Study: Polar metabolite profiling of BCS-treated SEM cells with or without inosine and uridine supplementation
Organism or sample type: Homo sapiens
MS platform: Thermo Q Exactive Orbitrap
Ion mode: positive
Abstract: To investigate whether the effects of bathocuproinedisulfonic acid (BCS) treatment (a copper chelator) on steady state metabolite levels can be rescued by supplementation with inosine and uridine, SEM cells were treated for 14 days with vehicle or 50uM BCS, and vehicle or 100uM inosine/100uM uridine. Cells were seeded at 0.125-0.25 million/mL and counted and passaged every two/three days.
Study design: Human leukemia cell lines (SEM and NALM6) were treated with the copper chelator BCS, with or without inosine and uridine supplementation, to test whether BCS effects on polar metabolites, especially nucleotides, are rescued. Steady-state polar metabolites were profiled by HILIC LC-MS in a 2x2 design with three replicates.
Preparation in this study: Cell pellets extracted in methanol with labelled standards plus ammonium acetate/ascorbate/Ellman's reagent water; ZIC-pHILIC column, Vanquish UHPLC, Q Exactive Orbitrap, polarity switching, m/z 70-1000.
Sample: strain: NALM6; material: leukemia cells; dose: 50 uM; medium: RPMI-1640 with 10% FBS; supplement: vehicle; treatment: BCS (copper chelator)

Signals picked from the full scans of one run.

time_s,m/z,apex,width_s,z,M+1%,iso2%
15,253.104,3.3e6,24,1,17,5
16,269.099,1.8e7,25,1,18,2
58,85.076,1.2e6,6,-,-,-
106,838.555,1.2e6,22,1,52,-
109,84.620,1.2e6,6,-,-,-
110,603.058,2.4e6,20,-,-,-
110,674.285,1.9e6,16,1,28,-
110,676.440,1.6e6,26,-,-,-
110,87.399,1.5e6,6,-,-,-
110,618.067,1.5e6,22,3,62,-
112,834.602,3.8e6,23,1,52,-
112,559.032,2.8e6,21,-,-,-
112,573.707,2.5e6,22,3,102,-
112,779.485,1.6e6,19,-,-,-
112,628.537,1.6e6,24,-,-,-
112,767.539,1.5e6,28,-,-,-
112,836.543,1.3e6,23,-,-,-
112,771.488,1.3e6,22,2,94,-
113,808.583,2.3e7,28,-,-,-
113,719.465,7.1e6,24,1,35,-
113,829.530,4.3e6,22,2,87,-
113,653.426,3.9e6,24,2,69,-
113,852.044,2.7e6,21,2,53,-
113,873.555,2.3e6,19,2,86,-
113,757.472,1.8e6,19,1,44,-
113,713.446,1.6e6,24,2,78,-
113,799.520,1.5e6,19,2,77,-
113,86.951,1.4e6,23,-,-,-
113,689.454,1.4e6,23,2,65,-
113,821.533,1.3e6,25,2,93,-
113,711.467,1.2e6,20,-,-,-
113,793.501,1.1e6,21,2,73,-
113,89.842,1.1e6,24,-,-,-
114,782.567,2.7e7,31,1,50,-
114,758.567,2.1e7,28,1,46,-
114,391.284,1.6e7,19,1,26,-
114,784.582,1.3e7,26,1,44,-
114,766.572,8.2e6,32,1,54,-
114,149.023,6.6e6,36,1,9,-
114,697.451,6.5e6,23,2,70,-
114,785.504,6.3e6,22,2,94,-
114,807.517,5.4e6,23,-,-,-
114,768.587,5.2e6,28,1,47,22
114,675.939,3.6e6,25,1,13,-
114,764.492,2.9e6,22,-,-,-
114,631.413,2.8e6,23,1,52,-
114,588.383,2.2e6,25,3,99,-
114,544.357,2.1e6,23,3,77,-
114,603.394,2.0e6,21,3,62,-
114,755.492,1.8e6,20,2,91,-
114,793.591,1.7e6,28,-,-,-
114,895.569,1.6e6,19,2,83,-
114,468.317,1.6e6,23,2,64,-
114,669.421,1.6e6,24,-,-,-
114,777.506,1.6e6,23,2,83,-
114,647.410,1.4e6,19,2,65,-
114,733.483,1.4e6,26,2,96,-
114,735.961,1.4e6,22,-,-,-
114,632.743,1.3e6,22,-,-,-
114,512.845,1.2e6,21,-,-,-
115,741.478,7.8e6,22,2,76,-
115,763.490,7.6e6,22,2,80,-
115,806.568,5.5e6,24,1,52,-
115,794.603,4.8e6,33,1,50,-
115,780.552,3.7e6,26,1,47,-
115,832.586,3.1e6,32,1,56,-
115,836.613,2.8e6,29,1,54,-
115,559.367,1.9e6,21,3,68,-
115,609.400,1.8e6,20,2,58,-
115,705.449,1.6e6,16,1,30,-
115,727.462,1.5e6,25,2,80,-
115,534.356,1.3e6,23,2,61,-
115,529.682,1.2e6,17,3,83,-
115,683.436,1.2e6,22,2,79,-
116,184.073,3.2e6,25,-,-,-
116,730.537,2.3e6,29,1,45,-
116,756.551,2.1e6,33,1,51,-
116,691.433,2.0e6,21,2,74,-
116,725.530,2.0e6,40,-,-,-
116,757.974,1.2e6,18,2,66,-
117,809.587,1.1e7,28,-,-,-
117,675.438,5.2e6,26,-,-,-
117,904.588,4.6e6,24,1,54,-
117,790.556,4.1e6,21,1,49,35
117,706.536,4.0e6,25,1,42,-
117,512.343,2.1e6,25,-,-,-
117,631.914,1.8e6,25,-,-,-
117,617.733,1.7e6,16,-,-,-
117,87.399,1.6e6,26,-,-,-
117,749.474,1.6e6,18,2,79,-
117,747.608,1.5e6,26,-,-,-
117,887.564,1.5e6,25,-,-,-
117,812.545,1.4e6,28,-,-,-
117,814.556,1.3e6,23,1,59,-
118,810.598,2.5e7,29,1,51,24
118,732.553,2.2e7,29,1,45,-
118,719.966,5.1e6,23,-,-,-
118,808.018,5.0e6,23,-,-,-
118,792.588,3.6e6,28,-,-,-
118,772.583,3.2e6,28,1,46,-
118,851.542,3.0e6,21,-,-,-
118,774.598,2.9e6,28,1,52,-
118,874.570,2.6e6,21,-,-,-
118,84.620,1.9e6,9,-,-,-
118,716.557,1.5e6,30,-,-,-
118,574.376,1.5e6,21,-,-,-
118,962.622,1.3e6,19,-,-,-
118,848.511,1.2e6,19,-,-,-
118,90.066,1.2e6,26,-,-,-
118,702.498,1.1e6,21,-,-,-
118,669.923,1.1e6,21,-,-,-
120,768.551,8.8e6,53,1,50,-
120,744.553,2.8e6,30,1,48,-
120,627.533,2.8e6,25,-,-,-
120,744.589,2.3e6,26,1,50,-
120,312.325,2.3e6,26,-,-,-
120,490.330,1.7e6,25,-,-,-
120,735.460,1.6e6,23,1,52,-
121,703.573,2.0e7,24,1,42,11
121,788.613,1.9e7,38,1,49,13
121,701.557,3.1e6,26,1,42,-
121,804.486,2.7e6,22,1,34,-
121,766.535,2.5e6,49,-,-,-
121,750.540,2.2e6,38,1,51,-
121,918.597,1.9e6,21,-,-,-
121,796.582,1.7e6,28,-,-,-
121,720.552,1.3e6,25,1,39,-
121,718.537,1.3e6,36,1,42,-
122,760.583,8.4e7,36,1,46,13
122,442.037,8.2e7,16,1,18,8
122,786.598,3.5e7,37,1,48,-
122,474.009,1.2e7,17,1,19,14
122,734.567,1.2e7,26,1,43,10
122,746.568,6.1e6,36,1,47,24
122,84.508,4.2e6,29,-,-,-
122,406.999,4.0e6,14,1,20,-
122,724.526,4.0e6,52,-,-,-
122,746.604,3.3e6,30,-,-,-
122,718.573,3.2e6,25,1,47,-
122,425.010,3.2e6,11,-,-,-
122,752.556,2.7e6,49,1,46,-
122,808.520,2.2e6,22,-,-,-
122,813.681,1.9e6,19,1,55,-
122,870.993,1.7e6,15,1,39,-
122,794.566,1.6e6,29,-,-,-
122,530.288,1.4e6,24,-,-,-
122,838.626,1.3e6,29,-,-,-
123,446.992,3.9e6,18,1,19,-
123,826.498,2.1e6,18,2,71,-
123,770.562,1.9e6,49,-,-,-
123,796.617,1.8e6,28,-,-,-
123,866.034,1.5e6,13,1,45,55
123,378.968,1.4e6,13,-,-,-
123,869.512,1.4e6,22,-,-,-
124,393.285,1.4e7,25,1,22,-
124,124.087,1.0e7,5,-,-,-
124,376.259,7.0e6,25,1,19,-
124,760.460,5.1e6,19,2,76,-
124,527.661,3.3e6,25,3,74,-
124,804.988,2.1e6,21,-,-,-
124,524.371,2.1e6,23,-,-,-
124,912.536,1.6e6,19,-,-,-
124,571.687,1.6e6,26,3,96,-
125,470.068,1.2e7,29,1,19,9
125,716.433,8.6e6,23,1,34,-
125,672.910,8.1e6,25,2,42,-
125,694.922,7.7e6,25,2,42,-
125,738.447,7.4e6,24,2,64,-
125,824.484,4.1e6,22,-,-,-
125,782.472,3.5e6,24,2,86,-
125,434.312,2.9e6,24,1,30,-
125,542.337,2.3e6,21,3,94,-
125,496.339,1.4e6,24,-,-,-
125,814.629,1.4e6,29,-,-,-
125,629.886,1.2e6,21,-,-,-
126,650.395,1.3e7,23,2,65,-
126,512.985,3.8e6,22,3,73,-
126,868.509,2.9e6,19,-,-,-
126,421.761,2.3e6,21,2,34,-
126,509.312,1.5e6,22,-,-,-
126,327.008,1.3e6,23,-,-,-
128,443.272,4.5e6,22,2,43,-
128,465.285,3.6e6,21,2,50,-
128,483.635,2.8e6,19,3,64,-
128,329.005,1.2e6,24,-,-,-
129,335.105,1.3e7,16,-,-,-
129,606.370,1.1e7,23,1,23,-
129,160.043,9.4e6,16,1,7,-
129,628.883,7.4e6,25,-,-,-
129,562.343,6.9e6,22,2,61,-
129,716.935,5.8e6,25,-,-,-
129,377.233,5.2e6,21,2,38,-
129,487.298,2.5e6,22,2,45,-
129,740.463,2.2e6,21,-,-,-
129,825.487,1.9e6,21,-,-,-
129,401.262,1.4e6,22,-,-,-
130,226.180,3.5e7,15,1,14,-
130,672.408,1.2e7,24,1,28,-
130,694.420,1.1e7,25,-,-,-
130,780.457,6.9e6,21,1,42,-
130,399.247,6.7e6,29,2,35,-
130,608.385,6.4e6,20,1,25,-
130,421.259,6.2e6,19,1,13,-
130,540.330,5.2e6,21,2,62,-
130,176.071,4.7e6,15,1,15,-
130,498.310,3.4e6,24,3,68,-
130,557.011,2.2e6,24,3,79,-
130,198.185,1.8e6,21,-,-,-
130,468.959,1.6e6,14,3,74,-
130,180.175,1.5e6,13,-,-,-
130,784.489,1.4e6,23,-,-,-
130,368.719,1.2e6,21,-,-,-
131,244.190,2.0e7,14,1,15,-
131,302.243,1.1e6,16,-,-,-
132,648.379,1.6e7,18,1,34,-
132,692.405,1.5e7,20,1,30,-
132,628.381,1.2e7,23,1,29,-
132,736.431,1.0e7,21,1,33,-
132,584.356,8.6e6,22,2,60,-
132,606.871,5.9e6,24,2,44,-
132,652.411,5.3e6,20,-,-,-
132,518.318,3.7e6,18,2,45,-
132,696.436,3.5e6,22,-,-,-
132,355.219,2.5e6,20,2,38,-
132,336.109,2.1e6,16,-,-,-
132,496.304,2.1e6,20,2,52,-
132,379.248,1.5e6,21,-,-,-
132,357.235,1.5e6,22,-,-,-
132,346.706,1.5e6,14,-,-,-
132,163.075,1.5e6,21,-,-,-
132,586.362,1.2e6,29,-,-,-
132,390.732,1.1e6,19,-,-,-
133,604.354,1.5e7,17,1,30,-
133,560.327,1.3e7,16,1,29,-
133,212.164,9.7e6,11,1,14,-
133,230.175,4.4e6,10,1,12,-
133,474.291,1.2e6,14,-,-,-
135,564.358,8.1e6,17,1,25,-
135,520.333,7.3e6,16,1,26,-
135,251.185,2.1e6,16,-,-,-
135,309.227,1.7e6,21,-,-,-
137,516.302,1.0e7,14,1,26,-
137,476.306,6.9e6,14,1,24,-
137,472.275,6.4e6,13,1,24,-
137,432.280,5.7e6,13,1,22,-
137,149.060,3.1e6,18,-,-,-
137,214.180,1.5e6,21,-,-,-
137,240.162,1.3e6,17,-,-,-
137,343.295,1.3e6,11,-,-,-
138,241.170,6.3e6,21,-,-,-
138,198.149,6.1e6,8,1,10,-
138,388.254,4.3e6,11,1,20,-
138,428.248,3.2e6,11,1,22,-
138,216.159,2.2e6,8,-,-,-
138,216.196,1.7e6,11,-,-,-
138,258.170,1.1e6,13,-,-,-
139,344.227,3.6e6,10,-,-,-
140,242.174,2.0e6,22,-,-,-
141,283.175,1.9e6,16,-,-,-
144,239.066,1.4e7,13,1,13,-
144,300.201,2.6e6,16,-,-,-
145,184.133,1.3e6,18,-,-,-
146,521.084,6.9e6,24,1,30,-
146,256.175,2.0e6,17,-,-,-
148,239.149,9.4e6,16,1,12,-
148,238.082,1.3e6,14,-,-,-
152,195.123,8.1e6,16,1,8,-
155,114.091,2.6e6,14,-,-,-
156,121.076,1.6e6,13,-,-,-
156,149.071,1.6e6,15,-,-,-
156,142.123,1.3e6,20,-,-,-
158,167.082,1.3e7,14,1,9,-
158,170.118,4.0e6,20,1,10,-
158,188.128,1.4e6,20,-,-,-
162,151.096,3.8e6,14,-,-,-
163,85.076,2.0e6,6,-,-,-
166,298.096,2.5e6,15,1,13,-
166,188.055,2.3e6,15,-,-,-
168,170.045,3.5e6,17,-,-,-
168,355.063,1.3e6,15,-,-,-
174,155.081,1.4e6,13,-,-,-
176,477.950,5.5e6,30,1,19,18
177,466.907,2.1e6,16,1,16,23
177,873.920,1.7e6,20,1,41,-
178,123.055,7.3e6,9,1,7,-
178,124.087,5.9e6,7,-,-,-
178,502.041,1.1e6,10,-,-,-
181,450.933,8.3e6,16,1,16,12
182,102.055,1.3e6,13,-,-,-
184,410.940,2.3e6,43,-,-,-
184,232.154,2.0e6,15,1,15,-
184,445.945,1.2e6,49,-,-,-
185,165.048,1.5e6,17,-,-,-
187,445.977,1.5e8,49,1,18,13
187,353.116,5.1e6,51,-,-,-
190,257.076,2.0e7,40,1,10,2
190,185.092,1.8e7,16,1,9,-
191,221.121,1.4e6,48,-,-,-
195,124.087,7.4e6,5,-,-,-
195,98.071,1.7e6,9,-,-,-
197,647.458,7.7e6,95,1,47,11
198,220.118,1.3e7,51,-,-,-
199,170.081,5.8e6,15,1,8,-
202,343.113,2.3e6,26,1,16,-
205,113.071,1.3e6,17,-,-,-
218,180.087,5.0e6,25,1,8,-
218,130.159,2.7e6,89,-,-,-
220,120.081,4.9e6,3,-,-,-
220,124.087,2.1e6,6,-,-,-
226,124.087,5.9e6,5,-,-,-
228,114.066,2.8e6,5,-,-,-
229,136.062,1.0e7,15,1,5,-
229,143.081,2.4e6,14,-,-,-
232,129.105,1.2e7,29,-,-,-
232,124.087,5.3e6,6,-,-,-
232,289.055,4.7e6,26,-,-,-
233,130.159,3.0e6,10,-,-,-
233,172.106,1.6e6,28,-,-,-
235,166.086,2.8e7,29,1,10,-
236,176.113,2.1e7,29,-,-,-
236,120.081,1.3e7,29,1,8,-
236,114.066,5.8e6,11,1,5,-
236,117.085,3.6e6,15,1,4,-
237,175.110,2.1e6,25,-,-,-
241,130.159,3.5e6,13,-,-,-
244,124.087,5.4e6,5,1,8,-
255,132.102,3.5e7,9,-,-,-
255,139.119,9.2e6,8,-,-,-
256,124.087,1.5e6,6,-,-,-
258,120.065,1.5e6,9,-,-,-
259,204.123,2.7e6,22,1,11,-
260,139.119,1.1e7,10,-,-,-
262,132.102,4.0e7,9,1,0,-
262,86.096,1.1e7,14,-,-,-
262,148.060,2.3e6,30,1,7,-
263,124.087,2.3e6,9,-,-,-
264,413.983,2.6e6,66,-,-,-
264,173.092,2.4e6,21,1,8,-
267,413.993,3.4e6,20,-,-,-
270,414.005,2.3e8,76,1,17,9
270,202.071,1.9e6,21,1,9,-
271,809.977,2.3e7,77,-,-,-
271,811.975,5.5e6,74,-,-,-
271,378.968,2.7e6,67,1,18,9
272,139.119,1.1e7,8,-,-,-
275,810.979,8.1e6,77,-,-,-
275,192.087,3.1e6,32,-,-,-
275,417.003,3.0e6,74,-,-,-
275,812.977,1.7e6,74,1,43,11
276,92.110,2.6e6,26,-,-,-
277,187.180,3.8e6,14,1,13,-
281,119.090,3.5e6,7,-,-,-
283,86.096,2.6e7,15,1,5,-
283,528.074,1.7e6,37,1,25,-
284,132.102,8.1e7,24,1,6,-
284,92.110,5.7e6,17,-,-,-
285,118.086,9.0e7,17,1,0,-
285,139.119,2.2e7,11,1,1,-
285,133.105,6.2e6,12,1,3,-
285,150.058,2.4e6,5,-,-,-
286,86.096,2.4e7,12,1,6,-
286,119.090,5.4e6,14,1,3,-
286,156.072,3.1e6,5,-,-,-
286,245.065,1.6e6,26,-,-,-
289,263.076,3.5e6,30,-,-,-
295,102.055,1.5e6,10,-,-,-
297,127.061,2.6e6,21,-,-,-
298,156.072,2.2e7,9,-,-,-
300,104.053,1.9e6,23,-,-,-
301,150.058,2.6e7,25,1,6,5
302,156.072,2.5e7,16,-,-,-
302,133.032,1.2e7,23,-,-,-
302,138.049,9.2e6,24,-,-,-
302,205.097,7.1e6,24,1,11,-
304,188.071,8.9e6,24,1,12,2
304,109.063,1.4e6,23,-,-,-
305,124.087,6.0e6,5,1,7,-
307,203.103,2.9e6,24,1,9,-
319,102.055,1.8e7,12,-,-,-
327,130.159,1.2e7,67,1,9,-
328,102.055,2.7e7,9,-,-,-
329,143.081,1.1e6,28,-,-,-
330,120.065,2.2e7,39,1,5,1
330,160.133,3.4e6,7,-,-,-
332,102.055,2.9e7,14,1,4,-
335,185.092,5.6e6,5,1,8,-
335,201.087,1.2e6,5,-,-,-
335,221.113,1.1e6,5,-,-,-
337,160.133,5.2e6,12,1,9,-
338,192.050,5.8e6,20,1,7,2
342,178.123,2.7e6,36,-,-,-
346,222.097,8.2e6,27,1,10,-
346,117.074,8.1e6,8,-,-,-
346,124.100,6.0e6,10,-,-,-
346,72.081,2.4e6,12,-,-,-
346,77.091,1.8e6,21,-,-,-
347,122.084,6.9e6,6,-,-,-
349,102.128,1.2e6,23,-,-,-
349,241.154,1.2e6,24,1,17,-
351,116.065,1.2e6,22,-,-,-
